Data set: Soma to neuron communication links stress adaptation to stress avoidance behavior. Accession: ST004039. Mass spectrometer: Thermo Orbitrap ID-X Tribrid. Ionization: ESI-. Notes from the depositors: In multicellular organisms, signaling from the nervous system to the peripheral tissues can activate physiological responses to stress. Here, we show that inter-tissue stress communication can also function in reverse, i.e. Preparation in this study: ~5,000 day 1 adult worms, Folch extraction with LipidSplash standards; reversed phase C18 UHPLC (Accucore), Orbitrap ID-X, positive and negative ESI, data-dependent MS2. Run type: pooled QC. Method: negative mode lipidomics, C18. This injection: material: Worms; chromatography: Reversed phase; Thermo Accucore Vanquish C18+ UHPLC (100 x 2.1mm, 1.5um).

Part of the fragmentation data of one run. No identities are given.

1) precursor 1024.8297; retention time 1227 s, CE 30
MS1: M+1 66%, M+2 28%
[261.1892, 11], [267.2319, 87], [281.2489, 45], [282.2510, 20], [283.2660, 32], [295.2636, 100], [310.1517, 11], [311.2946, 18], [386.4604, 11], [1024.8409, 81]

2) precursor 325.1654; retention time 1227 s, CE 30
[124.9596, 35], [144.0949, 31], [325.1678, 100]

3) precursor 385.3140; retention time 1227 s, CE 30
[59.0140, 69], [91.0221, 50], [369.2831, 100], [385.3110, 68]

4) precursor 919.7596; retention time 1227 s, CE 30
[114.0783, 87], [192.3671, 87], [288.1150, 100]

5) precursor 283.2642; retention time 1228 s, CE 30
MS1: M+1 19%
[283.1975, 1], [283.2641, 100], [283.3280, 1], [283.3466, 1]

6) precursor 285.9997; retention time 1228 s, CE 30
[59.0137, 100], [225.9791, 22]

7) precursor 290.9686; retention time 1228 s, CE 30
[59.0140, 11], [61.9883, 100], [179.0745, 5], [193.9686, 5], [229.9725, 5]

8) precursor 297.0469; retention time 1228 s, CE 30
[64.9623, 46], [238.9152, 42], [297.0475, 100]

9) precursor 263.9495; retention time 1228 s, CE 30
[53.3866, 100], [126.4243, 99], [174.2885, 97]

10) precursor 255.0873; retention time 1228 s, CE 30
[173.0450, 100]

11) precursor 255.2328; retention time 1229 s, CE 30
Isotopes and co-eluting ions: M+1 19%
[173.0454, 1], [255.2328, 100]

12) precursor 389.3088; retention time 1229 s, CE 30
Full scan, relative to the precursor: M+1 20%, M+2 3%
[59.0138, 100]

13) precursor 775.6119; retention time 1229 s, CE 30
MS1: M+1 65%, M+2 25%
[182.1631, 6], [405.2865, 7], [599.9952, 7], [715.5929, 100], [716.5937, 22]

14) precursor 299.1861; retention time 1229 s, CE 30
[59.0139, 83], [80.0629, 23], [217.0029, 100], [255.1926, 20]

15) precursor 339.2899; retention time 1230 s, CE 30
[59.0138, 15], [112.9502, 11], [121.9998, 11], [339.2878, 100]

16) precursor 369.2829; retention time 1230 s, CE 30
[59.0137, 27], [99.0097, 16], [140.0341, 13], [224.9246, 13], [248.8811, 16], [369.2855, 100]

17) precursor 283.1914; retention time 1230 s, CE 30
[283.1987, 1], [283.2643, 100]

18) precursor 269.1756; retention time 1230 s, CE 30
[113.1376, 41], [269.1775, 100]

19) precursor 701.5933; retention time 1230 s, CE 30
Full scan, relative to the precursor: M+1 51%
[101.0533, 35], [296.0607, 28], [641.5741, 100]

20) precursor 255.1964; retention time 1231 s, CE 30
[173.0473, 11], [255.1995, 100]

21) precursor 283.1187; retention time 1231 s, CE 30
[282.2523, 1], [283.2643, 100]

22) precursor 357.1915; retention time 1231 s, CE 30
[59.0139, 100], [145.9605, 57], [159.9982, 44], [175.1562, 48], [228.0504, 55], [357.1891, 73]

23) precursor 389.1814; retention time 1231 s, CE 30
[59.0138, 100]

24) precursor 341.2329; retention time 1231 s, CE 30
[59.0137, 19], [87.0088, 14], [112.9859, 100], [239.0398, 14], [341.2335, 26]

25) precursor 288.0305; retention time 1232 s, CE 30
[59.0139, 100], [185.9624, 2], [203.9730, 14], [227.9731, 16], [228.9805, 5]

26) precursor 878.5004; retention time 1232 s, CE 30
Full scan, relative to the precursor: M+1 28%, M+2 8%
[94.2598, 81], [137.2744, 78], [149.4979, 76], [190.4751, 84], [262.5501, 98], [383.2422, 100]

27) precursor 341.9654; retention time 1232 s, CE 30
[61.9883, 19], [68.9959, 26], [112.9856, 100], [152.8869, 14], [211.1581, 13], [281.0840, 12]

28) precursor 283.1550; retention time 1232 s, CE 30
[283.1561, 1], [283.1973, 1], [283.2642, 100]

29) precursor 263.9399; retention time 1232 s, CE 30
[69.3550, 92], [209.8631, 100]

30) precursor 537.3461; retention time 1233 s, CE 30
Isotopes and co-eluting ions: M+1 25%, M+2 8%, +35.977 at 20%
[59.0140, 100], [84.8669, 25], [477.3260, 61]

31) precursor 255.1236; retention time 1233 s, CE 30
[173.0453, 100]

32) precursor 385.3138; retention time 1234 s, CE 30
[59.9764, 43], [194.1879, 43], [241.8658, 38], [369.2844, 100], [385.3082, 54]

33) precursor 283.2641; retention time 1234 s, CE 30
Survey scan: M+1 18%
[283.1981, 1], [283.2642, 100], [283.3468, 1]

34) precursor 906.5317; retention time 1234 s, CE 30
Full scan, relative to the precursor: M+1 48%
[171.1815, 54], [241.2184, 100], [404.3885, 61], [802.1057, 58]

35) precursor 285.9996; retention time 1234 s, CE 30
[59.0138, 100], [225.9791, 11], [270.0959, 8]

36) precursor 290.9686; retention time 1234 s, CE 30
[59.0139, 23], [61.9883, 100], [104.9933, 7], [127.0008, 13], [142.1188, 8]

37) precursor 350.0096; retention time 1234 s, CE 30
[59.0136, 29], [61.9883, 16], [98.8647, 12], [99.1223, 12], [121.0293, 100], [153.8068, 15]

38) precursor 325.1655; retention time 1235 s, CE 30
[59.0139, 38], [262.0580, 31], [325.1694, 100]

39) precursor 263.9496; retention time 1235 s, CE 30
[56.0100, 83], [84.2582, 81], [99.6613, 80], [206.9819, 100], [244.5157, 95]

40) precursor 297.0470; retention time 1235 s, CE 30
[175.8522, 64], [215.0924, 71], [297.0481, 100]

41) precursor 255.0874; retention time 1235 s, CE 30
[173.0451, 100]

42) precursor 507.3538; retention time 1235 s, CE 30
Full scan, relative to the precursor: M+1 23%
[59.0138, 100], [93.9673, 32], [113.2414, 33], [142.2764, 34], [196.4439, 37], [239.3645, 32]

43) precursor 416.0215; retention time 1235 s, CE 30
[59.0137, 100], [96.8153, 21], [153.0906, 22], [165.1598, 21], [269.4574, 19]

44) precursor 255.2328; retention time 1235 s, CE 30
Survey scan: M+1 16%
[173.0450, 1], [255.2327, 100]

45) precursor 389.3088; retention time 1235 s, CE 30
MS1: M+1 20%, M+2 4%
[59.0138, 100]

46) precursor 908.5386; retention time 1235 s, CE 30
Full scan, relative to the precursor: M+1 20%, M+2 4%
[182.3468, 93], [218.1125, 94], [267.4342, 100]

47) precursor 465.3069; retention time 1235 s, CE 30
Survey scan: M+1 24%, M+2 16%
[59.0138, 100], [70.9244, 8], [91.9877, 8], [405.2850, 32]

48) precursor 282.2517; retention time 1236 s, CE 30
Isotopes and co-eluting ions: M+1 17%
[74.3472, 5], [217.3723, 6], [282.2524, 100]

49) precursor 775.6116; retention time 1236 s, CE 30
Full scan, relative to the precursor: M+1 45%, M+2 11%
[278.0414, 6], [338.4021, 7], [715.5914, 100], [716.5919, 19]

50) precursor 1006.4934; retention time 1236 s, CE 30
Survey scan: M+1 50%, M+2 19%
[124.1248, 64], [158.9752, 100], [220.1526, 67], [356.3668, 61], [714.6198, 52]

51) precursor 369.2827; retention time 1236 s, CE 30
[59.0138, 47], [99.0095, 20], [154.0424, 14], [369.2858, 100]

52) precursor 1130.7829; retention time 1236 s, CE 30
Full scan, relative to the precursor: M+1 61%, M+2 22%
[199.8554, 5], [283.2642, 100], [352.8786, 6], [507.6792, 8]

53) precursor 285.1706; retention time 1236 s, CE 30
[59.0138, 100], [121.0297, 25], [267.1975, 22], [285.1713, 29]

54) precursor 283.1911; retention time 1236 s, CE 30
[283.1987, 1], [283.2642, 100]

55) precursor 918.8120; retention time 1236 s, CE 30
[117.3703, 62], [267.2345, 100], [320.0545, 73]

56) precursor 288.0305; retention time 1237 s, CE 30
[59.0139, 100], [185.9622, 2], [203.9730, 15], [227.9731, 17], [228.9803, 4]

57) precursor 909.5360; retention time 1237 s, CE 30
[175.8842, 84], [371.1953, 98], [425.8166, 100], [636.1496, 97], [886.8880, 98]

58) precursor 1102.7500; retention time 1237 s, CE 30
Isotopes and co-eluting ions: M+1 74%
[255.2326, 100], [337.9504, 19], [614.8434, 19]

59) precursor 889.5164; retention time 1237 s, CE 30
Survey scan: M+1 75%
[265.7225, 56], [267.2341, 100], [491.9584, 66], [509.7049, 68], [787.4601, 64]

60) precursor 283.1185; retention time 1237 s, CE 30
[282.2519, 1], [283.1985, 1], [283.2642, 100]

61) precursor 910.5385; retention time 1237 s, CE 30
[100.8859, 89], [444.3560, 100]

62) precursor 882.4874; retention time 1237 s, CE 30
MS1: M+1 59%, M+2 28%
[93.9797, 97], [137.0872, 83], [188.2177, 95], [216.8720, 92], [347.7176, 84], [353.0649, 81], [376.9057, 100], [419.2088, 81], [472.0294, 83], [492.1597, 86], [573.4139, 81], [647.3039, 89], [673.9150, 86], [717.4385, 82]

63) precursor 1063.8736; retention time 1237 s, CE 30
[164.0880, 95], [668.6472, 99], [803.3976, 88], [843.5264, 83], [966.4049, 100]

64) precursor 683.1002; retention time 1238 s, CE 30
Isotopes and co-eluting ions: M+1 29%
[78.9617, 98], [488.2773, 100], [508.0319, 83], [646.1519, 89]

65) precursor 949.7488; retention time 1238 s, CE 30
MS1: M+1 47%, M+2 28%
[141.8131, 72], [167.9379, 100], [184.7766, 70], [266.1942, 71], [361.7220, 75], [502.2263, 88]

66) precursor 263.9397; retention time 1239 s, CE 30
[59.0140, 99], [67.7418, 86], [76.1397, 93], [85.5542, 90], [121.4842, 95], [147.5146, 100]

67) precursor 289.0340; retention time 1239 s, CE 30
[51.9922, 3], [59.0138, 100], [60.0173, 10], [60.9587, 3], [78.0455, 3], [186.9640, 4], [203.9738, 4], [204.9752, 9], [228.9756, 13], [229.9820, 4]

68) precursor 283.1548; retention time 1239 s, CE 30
[283.1986, 1], [283.2642, 100]

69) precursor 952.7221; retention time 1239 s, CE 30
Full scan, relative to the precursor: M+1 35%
[153.3197, 92], [670.4162, 100]

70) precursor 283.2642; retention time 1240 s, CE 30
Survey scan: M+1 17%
[283.1978, 1], [283.2643, 100], [283.3279, 1], [283.3465, 1]

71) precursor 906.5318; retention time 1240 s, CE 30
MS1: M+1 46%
[97.0799, 100], [98.6514, 85], [166.7059, 82], [246.7513, 93], [701.9965, 93]

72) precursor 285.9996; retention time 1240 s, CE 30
[59.0138, 100], [201.9786, 14], [225.9797, 17], [251.0164, 8]

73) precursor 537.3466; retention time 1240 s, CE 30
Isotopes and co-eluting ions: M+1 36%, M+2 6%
[59.0138, 100], [75.2434, 35], [255.5197, 37], [281.5406, 36], [477.3298, 100]

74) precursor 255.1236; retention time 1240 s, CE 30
[173.0453, 100]

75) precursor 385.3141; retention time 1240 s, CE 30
[59.0138, 60], [67.0467, 47], [369.2849, 79], [385.3112, 100]

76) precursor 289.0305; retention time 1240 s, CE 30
[59.0138, 100], [60.0172, 12], [204.9749, 6], [228.9750, 14]

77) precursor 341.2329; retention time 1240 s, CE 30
[51.0205, 21], [57.9500, 23], [112.9859, 100], [183.8336, 22], [239.0415, 29], [266.8443, 26], [292.8285, 25], [341.2325, 53]

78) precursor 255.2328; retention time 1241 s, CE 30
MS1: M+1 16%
[173.0458, 1], [255.2326, 100]

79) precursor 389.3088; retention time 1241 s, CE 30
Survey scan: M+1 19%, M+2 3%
[59.0138, 100]

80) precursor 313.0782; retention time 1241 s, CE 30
[59.0138, 14], [74.9908, 5], [91.0219, 100], [111.8923, 4]

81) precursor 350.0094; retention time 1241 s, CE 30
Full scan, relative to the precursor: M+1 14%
[59.0137, 21], [121.0296, 100], [162.9063, 12], [212.7727, 15], [308.2723, 14]

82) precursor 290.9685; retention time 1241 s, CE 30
[59.0138, 48], [61.9884, 100], [127.0011, 19], [180.9108, 12], [282.0297, 11]

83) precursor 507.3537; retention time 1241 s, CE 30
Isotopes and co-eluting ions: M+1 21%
[59.0139, 100], [112.4105, 21]

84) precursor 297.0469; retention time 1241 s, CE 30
[92.0339, 66], [153.2015, 70], [270.8927, 70], [297.0490, 100]

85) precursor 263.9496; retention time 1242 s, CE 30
[58.1241, 66], [66.7220, 83], [97.1839, 94], [116.1954, 83], [128.3035, 78], [161.7230, 73], [203.9195, 100]

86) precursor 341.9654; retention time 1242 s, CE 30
[59.0138, 27], [69.9296, 23], [87.0078, 21], [112.9854, 100], [180.7891, 20], [182.1603, 21]

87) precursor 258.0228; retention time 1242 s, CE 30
[53.1270, 59], [75.4491, 56], [173.0451, 100]

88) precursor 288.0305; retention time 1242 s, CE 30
[59.0139, 100], [203.9731, 14], [227.9732, 16], [228.9804, 4]

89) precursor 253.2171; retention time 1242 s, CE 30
[87.0089, 11], [121.8712, 12], [209.1552, 31], [253.2157, 100]

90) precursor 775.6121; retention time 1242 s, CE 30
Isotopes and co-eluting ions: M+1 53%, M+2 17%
[89.9304, 8], [479.7706, 9], [715.5937, 100], [716.5930, 23]

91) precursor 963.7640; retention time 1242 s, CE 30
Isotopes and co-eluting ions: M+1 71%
[162.9831, 82], [202.9729, 100], [253.0942, 98], [293.1259, 79], [320.9758, 82], [343.3193, 90], [390.6708, 85], [411.0271, 79], [565.8736, 83], [617.5217, 80], [732.4544, 87], [737.8469, 84], [820.3566, 85], [915.5413, 89]
